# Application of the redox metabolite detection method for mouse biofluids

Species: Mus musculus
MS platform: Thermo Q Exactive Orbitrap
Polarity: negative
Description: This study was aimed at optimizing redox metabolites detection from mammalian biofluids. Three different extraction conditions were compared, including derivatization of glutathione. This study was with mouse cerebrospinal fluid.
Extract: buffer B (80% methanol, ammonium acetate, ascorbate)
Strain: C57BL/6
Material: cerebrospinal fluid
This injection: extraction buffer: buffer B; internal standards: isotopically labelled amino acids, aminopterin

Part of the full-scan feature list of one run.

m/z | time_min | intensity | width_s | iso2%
348.917 | 11.66 | 2.9e4 | 11 | -
269.943 | 11.66 | 2.1e4 | 8 | -
290.947 | 11.66 | 2.1e4 | 13 | -
168.961 | 11.66 | 1.8e4 | 11 | -
213.143 | 11.66 | 1.8e4 | 15 | -
199.025 | 11.66 | 1.5e4 | 13 | -
356.874 | 11.68 | 1.8e4 | 18 | -
250.910 | 11.70 | 3.6e4 | 12 | -
289.949 | 11.70 | 3.2e4 | 11 | -
234.932 | 11.70 | 2.5e4 | 32 | -
128.968 | 11.70 | 2.1e4 | 13 | -
224.916 | 11.70 | 1.8e4 | 19 | -
170.082 | 11.70 | 1.5e4 | 28 | -
232.908 | 11.70 | 1.5e4 | 13 | -
212.075 | 11.74 | 1.9e4 | 15 | -
308.073 | 11.77 | 7.2e4 | 11 | -
138.971 | 11.77 | 6.8e4 | 18 | -
313.931 | 11.77 | 2.8e4 | 12 | -
126.020 | 11.77 | 2.1e4 | 35 | -
167.038 | 11.77 | 2.0e4 | 55 | -
282.897 | 11.77 | 1.8e4 | 20 | -
174.041 | 11.77 | 1.6e4 | 11 | -
152.989 | 11.77 | 1.6e4 | 33 | -
639.137 | 11.81 | 3.4e4 | 11 | -
611.147 | 11.81 | 1.9e4 | 10 | -
213.150 | 11.81 | 1.7e4 | 9 | -
103.004 | 11.81 | 1.6e4 | 31 | -
264.899 | 11.83 | 4.4e4 | 15 | -
661.118 | 11.83 | 1.6e4 | 12 | -
260.873 | 11.85 | 4.1e4 | 9 | -
220.147 | 11.85 | 3.1e4 | 13 | -
221.182 | 11.85 | 3.0e4 | 16 | -
98.956 | 11.85 | 3.0e4 | 20 | -
134.047 | 11.85 | 2.9e4 | 7 | -
163.113 | 11.85 | 2.2e4 | 18 | -
288.887 | 11.85 | 2.2e4 | 6 | -
242.904 | 11.85 | 2.0e4 | 11 | -
249.171 | 11.85 | 2.0e4 | 13 | -
134.916 | 11.85 | 1.9e4 | 13 | -
218.944 | 11.85 | 1.6e4 | 11 | -
280.873 | 11.85 | 1.5e4 | 33 | -
166.015 | 11.85 | 1.5e4 | 11 | -
224.906 | 11.88 | 7.8e4 | 20 | -
192.910 | 11.88 | 5.3e4 | 15 | -
216.910 | 11.88 | 4.6e4 | 13 | -
152.918 | 11.88 | 4.2e4 | 18 | -
258.882 | 11.88 | 3.9e4 | 14 | -
618.158 | 11.88 | 3.4e4 | 13 | -
200.986 | 11.88 | 2.5e4 | 66 | -
141.056 | 11.88 | 2.3e4 | 7 | -
143.035 | 11.88 | 2.2e4 | 37 | -
123.009 | 11.88 | 2.0e4 | 42 | -
140.035 | 11.88 | 1.7e4 | 39 | -
151.051 | 11.88 | 1.6e4 | 24 | -
258.893 | 11.88 | 1.6e4 | 24 | -
120.938 | 11.88 | 1.5e4 | 13 | -
173.009 | 11.92 | 6.7e4 | 20 | -
155.947 | 11.92 | 2.4e4 | 26 | -
163.077 | 11.92 | 2.2e4 | 66 | -
176.933 | 11.92 | 2.2e4 | 15 | -
136.940 | 11.92 | 2.0e4 | 9 | -
159.103 | 11.92 | 1.9e4 | 35 | -
330.871 | 11.92 | 1.6e4 | 21 | -
298.886 | 11.92 | 1.5e4 | 5 | -
96.978 | 11.96 | 7.5e4 | 11 | -
236.912 | 11.96 | 2.9e4 | 15 | -
133.066 | 11.96 | 2.2e4 | 90 | -
134.047 | 11.96 | 2.1e4 | 11 | -
239.202 | 11.96 | 1.8e4 | 10 | -
324.854 | 11.96 | 1.7e4 | 13 | -
128.997 | 11.99 | 2.3e4 | 48 | -
165.997 | 11.99 | 1.9e4 | 88 | -
253.145 | 11.99 | 1.6e4 | 36 | -
353.201 | 11.99 | 1.5e4 | 31 | -
194.940 | 12.03 | 3.7e4 | 192 | -
166.044 | 12.03 | 2.0e4 | 39 | -
150.938 | 12.03 | 1.8e4 | 42 | -
207.139 | 12.03 | 1.7e4 | 18 | -
170.082 | 12.03 | 1.5e4 | 15 | -
137.967 | 12.06 | 2.2e4 | 15 | -
185.009 | 12.06 | 2.0e4 | 9 | -
211.134 | 12.10 | 2.2e4 | 31 | -
233.191 | 12.10 | 2.1e4 | 10 | -
145.014 | 12.10 | 1.9e4 | 22 | -
223.077 | 12.10 | 1.7e4 | 8 | -
197.958 | 12.10 | 1.6e4 | 15 | -
139.040 | 12.10 | 1.6e4 | 18 | -
361.042 | 12.12 | 2.2e4 | 7 | -
149.061 | 12.14 | 1.7e4 | 35 | -
74.025 | 12.14 | 1.7e4 | 15 | -
127.004 | 12.17 | 3.1e4 | 70 | -
167.038 | 12.17 | 2.0e4 | 18 | -
186.115 | 12.17 | 1.8e4 | 9 | -
224.916 | 12.17 | 1.6e4 | 12 | -
246.930 | 12.21 | 7.5e4 | 238 | -
174.955 | 12.21 | 5.4e4 | 81 | -
169.087 | 12.21 | 4.3e4 | 46 | -
134.047 | 12.21 | 3.7e4 | 11 | -
226.036 | 12.21 | 2.6e4 | 7 | -
201.113 | 12.21 | 2.4e4 | 59 | -
125.097 | 12.21 | 2.2e4 | 22 | -
269.212 | 12.21 | 1.6e4 | 7 | -
130.087 | 12.21 | 1.6e4 | 20 | -
199.025 | 12.21 | 1.6e4 | 9 | -
148.962 | 12.25 | 3.5e4 | 191 | -
182.964 | 12.25 | 2.4e4 | 57 | -
357.065 | 12.25 | 2.2e4 | 10 | -
242.221 | 12.25 | 2.0e4 | 19 | -
416.842 | 12.25 | 1.6e4 | 11 | -
299.044 | 12.28 | 2.3e4 | 35 | -
125.036 | 12.28 | 1.8e4 | 9 | -
158.976 | 12.28 | 1.7e4 | 28 | -
134.047 | 12.32 | 3.0e4 | 9 | -
213.143 | 12.32 | 2.4e4 | 13 | -
166.066 | 12.32 | 1.8e4 | 13 | -
163.077 | 12.32 | 1.8e4 | 20 | -
113.036 | 12.32 | 1.6e4 | 22 | -
432.126 | 12.32 | 1.5e4 | 7 | -
188.955 | 12.36 | 1.9e4 | 64 | -
158.944 | 12.36 | 1.5e4 | 24 | -
199.134 | 12.39 | 2.6e4 | 83 | -
143.035 | 12.39 | 2.4e4 | 11 | -
125.024 | 12.39 | 2.3e4 | 103 | -
125.097 | 12.39 | 1.5e4 | 20 | -
123.009 | 12.43 | 2.6e4 | 11 | -
125.061 | 12.43 | 2.1e4 | 59 | -
166.023 | 12.43 | 2.0e4 | 26 | -
145.087 | 12.43 | 1.5e4 | 33 | -
204.913 | 12.47 | 8.2e4 | 360 | -
278.881 | 12.47 | 1.9e4 | 15 | -
130.051 | 12.47 | 1.8e4 | 109 | -
94.977 | 12.47 | 1.7e4 | 11 | -
129.039 | 12.47 | 1.5e4 | 11 | -
134.047 | 12.50 | 4.0e4 | 9 | -
139.077 | 12.50 | 1.8e4 | 22 | -
224.028 | 12.50 | 1.8e4 | 11 | -
166.015 | 12.50 | 1.7e4 | 42 | -
137.967 | 12.50 | 1.6e4 | 24 | -
112.004 | 12.50 | 1.6e4 | 18 | -
166.044 | 12.50 | 1.5e4 | 35 | -
244.906 | 12.54 | 5.7e4 | 175 | -
394.966 | 12.54 | 3.4e4 | 4 | -
223.134 | 12.54 | 2.2e4 | 11 | -
236.174 | 12.54 | 2.0e4 | 12 | -
168.949 | 12.54 | 1.9e4 | 28 | -
238.889 | 12.61 | 3.1e4 | 38 | -
134.047 | 12.61 | 2.5e4 | 11 | -
190.919 | 12.61 | 2.2e4 | 61 | -
255.901 | 12.61 | 1.8e4 | 11 | -
105.056 | 12.61 | 1.8e4 | 81 | -
394.965 | 12.65 | 8.4e4 | 4 | -
169.087 | 12.65 | 4.4e4 | 13 | -
280.905 | 12.65 | 3.2e4 | 197 | -
167.038 | 12.65 | 2.2e4 | 31 | -
145.014 | 12.65 | 2.1e4 | 35 | -
116.983 | 12.65 | 1.5e4 | 18 | -
320.896 | 12.69 | 4.2e4 | 119 | -
362.855 | 12.69 | 2.7e4 | 5 | -
257.925 | 12.69 | 2.5e4 | 12 | -
196.936 | 12.69 | 2.5e4 | 132 | -
158.976 | 12.69 | 2.4e4 | 106 | -
140.035 | 12.69 | 1.6e4 | 13 | -
89.043 | 12.69 | 1.5e4 | 13 | -
96.977 | 12.72 | 8.1e4 | 9 | -
360.888 | 12.72 | 2.5e4 | 32 | -
292.891 | 12.72 | 2.2e4 | 18 | -
127.051 | 12.72 | 1.9e4 | 13 | -
113.036 | 12.72 | 1.6e4 | 13 | -
152.989 | 12.72 | 1.5e4 | 46 | -
153.092 | 12.76 | 2.4e4 | 180 | -
159.103 | 12.76 | 2.0e4 | 50 | -
173.118 | 12.76 | 1.8e4 | 31 | -
238.870 | 12.76 | 1.7e4 | 19 | -
224.916 | 12.76 | 1.5e4 | 20 | -
166.051 | 12.76 | 1.5e4 | 68 | -
225.186 | 12.79 | 1.8e4 | 13 | -
239.202 | 12.79 | 1.7e4 | 24 | -
240.871 | 12.81 | 4.0e4 | 19 | -
113.061 | 12.83 | 3.6e4 | 211 | -
313.931 | 12.83 | 2.9e4 | 5 | -
237.871 | 12.83 | 2.7e4 | 13 | -
163.113 | 12.83 | 2.4e4 | 53 | -
145.087 | 12.83 | 2.3e4 | 20 | -
242.873 | 12.83 | 2.3e4 | 11 | -
416.842 | 12.83 | 2.0e4 | 4 | -
322.862 | 12.83 | 1.6e4 | 9 | -
137.941 | 12.83 | 1.6e4 | 9 | -
220.936 | 12.87 | 4.1e4 | 9 | -
234.872 | 12.87 | 2.3e4 | 9 | -
131.083 | 12.87 | 1.6e4 | 18 | -
269.212 | 12.87 | 1.6e4 | 10 | -
94.993 | 12.90 | 8.8e4 | 114 | -
183.103 | 12.90 | 2.4e4 | 59 | -
211.134 | 12.90 | 2.3e4 | 61 | -
90.028 | 12.90 | 1.9e4 | 22 | -
97.030 | 12.90 | 1.7e4 | 20 | -
123.045 | 12.90 | 1.6e4 | 26 | -
213.143 | 12.94 | 2.2e4 | 72 | -
262.153 | 12.94 | 1.5e4 | 10 | -
256.890 | 12.98 | 3.8e4 | 123 | -
93.019 | 12.98 | 3.7e4 | 13 | -
298.047 | 12.98 | 3.0e4 | 11 | -
134.047 | 12.98 | 2.7e4 | 18 | -
197.958 | 12.98 | 2.4e4 | 13 | -
141.056 | 12.98 | 1.8e4 | 37 | -
140.035 | 12.98 | 1.8e4 | 24 | -
306.897 | 13.01 | 3.1e4 | 33 | -
212.075 | 13.01 | 2.0e4 | 20 | -
151.077 | 13.01 | 1.9e4 | 18 | -
139.077 | 13.01 | 1.9e4 | 24 | -
74.025 | 13.01 | 1.6e4 | 61 | -
89.043 | 13.01 | 1.5e4 | 11 | -
166.066 | 13.01 | 1.5e4 | 9 | -
249.171 | 13.05 | 2.5e4 | 12 | -
77.970 | 13.05 | 2.0e4 | 24 | -
155.947 | 13.05 | 1.7e4 | 9 | -
353.201 | 13.05 | 1.5e4 | 4 | -
346.878 | 13.09 | 2.2e4 | 4 | -
278.881 | 13.09 | 1.7e4 | 11 | -
94.030 | 13.09 | 1.5e4 | 26 | -
93.019 | 13.12 | 3.3e4 | 7 | -
96.985 | 13.12 | 2.8e4 | 55 | -
268.924 | 13.12 | 2.8e4 | 11 | -
137.967 | 13.12 | 2.1e4 | 13 | -
235.905 | 13.12 | 1.6e4 | 9 | -
166.015 | 13.12 | 1.6e4 | 20 | -
372.066 | 13.12 | 1.6e4 | 15 | -
97.030 | 13.12 | 1.5e4 | 18 | -
140.966 | 13.16 | 6.0e4 | 357 | -
155.071 | 13.16 | 2.6e4 | 70 | -
212.002 | 13.16 | 2.5e4 | 22 | -
221.182 | 13.16 | 2.4e4 | 22 | -
163.113 | 13.16 | 1.8e4 | 20 | -
248.927 | 13.16 | 1.8e4 | 9 | -
254.926 | 13.16 | 1.7e4 | 8 | -
120.046 | 13.16 | 1.6e4 | 18 | -
113.036 | 13.16 | 1.5e4 | 33 | -
134.047 | 13.20 | 3.6e4 | 15 | -
169.098 | 13.20 | 2.4e4 | 44 | -
145.087 | 13.20 | 2.2e4 | 9 | -
125.097 | 13.20 | 2.0e4 | 61 | -
166.066 | 13.20 | 1.9e4 | 42 | -
163.077 | 13.20 | 1.8e4 | 24 | -
121.066 | 13.20 | 1.6e4 | 15 | -
312.914 | 13.23 | 4.2e4 | 47 | -
93.019 | 13.23 | 3.2e4 | 13 | -
197.958 | 13.23 | 2.5e4 | 82 | -
358.881 | 13.23 | 1.9e4 | 7 | -
236.174 | 13.23 | 1.6e4 | 8 | -
394.965 | 13.25 | 3.0e4 | 7 | -
350.870 | 13.27 | 3.1e4 | 11 | -
260.929 | 13.27 | 2.5e4 | 22 | -
221.155 | 13.27 | 1.5e4 | 5 | -
296.883 | 13.31 | 3.0e4 | 33 | -
103.040 | 13.31 | 2.9e4 | 140 | -
125.061 | 13.31 | 2.0e4 | 18 | -
90.028 | 13.31 | 1.5e4 | 13 | -
96.977 | 13.34 | 7.3e4 | 13 | -
156.955 | 13.34 | 2.7e4 | 44 | -
128.997 | 13.34 | 2.5e4 | 90 | -
286.922 | 13.34 | 2.1e4 | 23 | -
350.037 | 13.34 | 1.7e4 | 18 | -
416.842 | 13.34 | 1.5e4 | 27 | -
198.954 | 13.38 | 7.6e4 | 420 | -
159.103 | 13.38 | 2.0e4 | 35 | -
316.894 | 13.38 | 1.6e4 | 15 | -
334.897 | 13.42 | 5.7e4 | 268 | -
134.047 | 13.42 | 2.8e4 | 9 | -
74.994 | 13.45 | 5.5e4 | 425 | -
169.087 | 13.45 | 3.3e4 | 35 | -
178.096 | 13.45 | 2.9e4 | 64 | -
265.164 | 13.45 | 2.3e4 | 12 | -
149.061 | 13.45 | 1.8e4 | 22 | -
182.956 | 13.45 | 1.7e4 | 15 | -
152.044 | 13.45 | 1.6e4 | 22 | -
165.997 | 13.45 | 1.6e4 | 13 | -
313.931 | 13.49 | 2.2e4 | 9 | -
123.009 | 13.49 | 1.7e4 | 39 | -
309.174 | 13.49 | 1.6e4 | 10 | -
93.019 | 13.52 | 4.5e4 | 45 | -
152.989 | 13.52 | 2.1e4 | 53 | -
141.019 | 13.52 | 1.8e4 | 9 | -
94.030 | 13.52 | 1.7e4 | 24 | -
144.030 | 13.52 | 1.5e4 | 9 | -
394.965 | 13.56 | 3.0e4 | 9 | -
211.134 | 13.56 | 2.2e4 | 28 | -
134.961 | 13.56 | 2.1e4 | 61 | -
169.098 | 13.56 | 1.8e4 | 36 | -
459.327 | 13.56 | 1.7e4 | 4 | -
255.901 | 13.56 | 1.5e4 | 11 | -
96.977 | 13.60 | 7.5e4 | 9 | -
227.129 | 13.60 | 2.4e4 | 10 | -
166.044 | 13.60 | 2.2e4 | 42 | -
150.938 | 13.63 | 2.2e4 | 67 | -
163.113 | 13.63 | 2.1e4 | 46 | -
155.947 | 13.63 | 1.9e4 | 15 | -
83.050 | 13.63 | 1.7e4 | 11 | -
151.077 | 13.63 | 1.7e4 | 48 | -
134.047 | 13.67 | 2.8e4 | 18 | -
313.931 | 13.67 | 2.1e4 | 15 | -
145.014 | 13.67 | 2.1e4 | 42 | -
123.902 | 13.67 | 1.5e4 | 22 | -
130.051 | 13.67 | 1.5e4 | 59 | -
207.139 | 13.71 | 1.8e4 | 93 | -
166.051 | 13.71 | 1.5e4 | 18 | -
134.973 | 13.74 | 4.0e4 | 105 | -
116.035 | 13.74 | 2.7e4 | 46 | -
221.182 | 13.74 | 2.4e4 | 23 | -
167.038 | 13.74 | 2.2e4 | 26 | -
112.999 | 13.74 | 2.2e4 | 9 | -
163.077 | 13.74 | 1.9e4 | 34 | -
137.967 | 13.74 | 1.8e4 | 15 | -
118.942 | 13.74 | 1.7e4 | 13 | -
394.965 | 13.76 | 6.4e4 | 4 | -
123.009 | 13.78 | 2.2e4 | 56 | -
254.221 | 13.78 | 2.1e4 | 14 | -
139.015 | 13.78 | 1.7e4 | 20 | -
294.904 | 13.82 | 6.4e4 | 232 | -
235.905 | 13.82 | 2.4e4 | 15 | -
172.917 | 13.82 | 2.2e4 | 21 | -
156.952 | 13.82 | 1.7e4 | 33 | -
278.881 | 13.82 | 1.5e4 | 25 | -
134.047 | 13.85 | 2.5e4 | 9 | -
96.009 | 13.85 | 2.0e4 | 15 | -
313.078 | 13.85 | 1.6e4 | 4 | -
220.147 | 13.89 | 3.6e4 | 8 | -
212.002 | 13.89 | 3.3e4 | 31 | -
86.025 | 13.89 | 2.1e4 | 66 | -
199.134 | 13.93 | 2.7e4 | 18 | -
187.061 | 13.93 | 2.3e4 | 36 | -
123.045 | 13.93 | 2.0e4 | 42 | -
223.134 | 13.93 | 1.9e4 | 14 | -
211.145 | 13.93 | 1.9e4 | 10 | -
140.035 | 13.93 | 1.9e4 | 10 | -
266.151 | 13.93 | 1.7e4 | 10 | -
298.914 | 13.96 | 4.3e4 | 158 | -
309.174 | 13.96 | 2.1e4 | 5 | -
143.035 | 13.96 | 1.6e4 | 34 | -
166.015 | 13.96 | 1.6e4 | 25 | -
276.901 | 13.96 | 1.6e4 | 6 | -
116.929 | 14.00 | 3.6e4 | 26 | -
134.047 | 14.00 | 3.3e4 | 27 | -
213.143 | 14.00 | 2.8e4 | 10 | -
149.061 | 14.00 | 1.9e4 | 23 | -
223.076 | 14.00 | 1.9e4 | 6 | -
394.965 | 14.02 | 3.4e4 | 4 | -
137.024 | 14.02 | 3.4e4 | 50 | -
108.022 | 14.02 | 1.5e4 | 7 | -
182.964 | 14.05 | 3.1e4 | 228 | -
141.056 | 14.05 | 1.9e4 | 41 | -
164.940 | 14.05 | 1.6e4 | 11 | -
410.837 | 14.07 | 1.5e4 | 6 | -
227.020 | 14.10 | 2.0e4 | 6 | -
105.936 | 14.10 | 1.8e4 | 13 | -
139.015 | 14.10 | 1.8e4 | 8 | -
233.924 | 14.10 | 1.6e4 | 14 | -
173.009 | 14.10 | 1.6e4 | 8 | -
166.051 | 14.10 | 1.5e4 | 18 | -
113.036 | 14.12 | 1.7e4 | 11 | -
145.014 | 14.15 | 1.8e4 | 26 | -
197.155 | 14.15 | 1.8e4 | 32 | -
127.015 | 14.15 | 1.7e4 | 12 | -
105.056 | 14.18 | 2.4e4 | 33 | -
126.020 | 14.18 | 2.4e4 | 11 | -
151.077 | 14.18 | 2.1e4 | 68 | -
262.153 | 14.18 | 1.6e4 | 11 | -
153.031 | 14.18 | 1.5e4 | 8 | -
138.942 | 14.20 | 2.3e4 | 57 | -
265.164 | 14.20 | 2.1e4 | 5 | -
185.091 | 14.20 | 1.8e4 | 8 | -
214.000 | 14.20 | 1.7e4 | 9 | -
172.917 | 14.20 | 1.6e4 | 11 | -
235.121 | 14.23 | 4.7e4 | 9 | -
194.906 | 14.23 | 3.9e4 | 26 | -
125.061 | 14.23 | 2.4e4 | 12 | -
167.038 | 14.23 | 2.1e4 | 28 | -
144.030 | 14.23 | 1.7e4 | 24 | -
253.145 | 14.23 | 1.5e4 | 14 | -
394.851 | 14.25 | 4.1e4 | 37 | -
125.024 | 14.25 | 2.1e4 | 76 | -
109.030 | 14.25 | 1.6e4 | 6 | -
139.040 | 14.25 | 1.6e4 | 8 | -
149.061 | 14.25 | 1.6e4 | 8 | -
163.040 | 14.28 | 1.6e4 | 6 | -
179.989 | 14.28 | 1.6e4 | 21 | -
181.959 | 14.28 | 1.5e4 | 11 | -
92.025 | 14.30 | 2.7e4 | 151 | -
183.103 | 14.30 | 2.4e4 | 69 | -
280.207 | 14.30 | 2.2e4 | 7 | -
157.051 | 14.30 | 2.2e4 | 88 | -
224.028 | 14.30 | 1.6e4 | 8 | -
225.150 | 14.30 | 1.5e4 | 8 | -
169.087 | 14.33 | 4.0e4 | 57 | -
155.947 | 14.33 | 2.0e4 | 35 | -
108.046 | 14.33 | 2.0e4 | 79 | -
152.989 | 14.33 | 1.9e4 | 38 | -
232.937 | 14.33 | 1.8e4 | 17 | -
105.936 | 14.33 | 1.7e4 | 21 | -
90.028 | 14.33 | 1.7e4 | 9 | -
151.051 | 14.33 | 1.5e4 | 11 | -
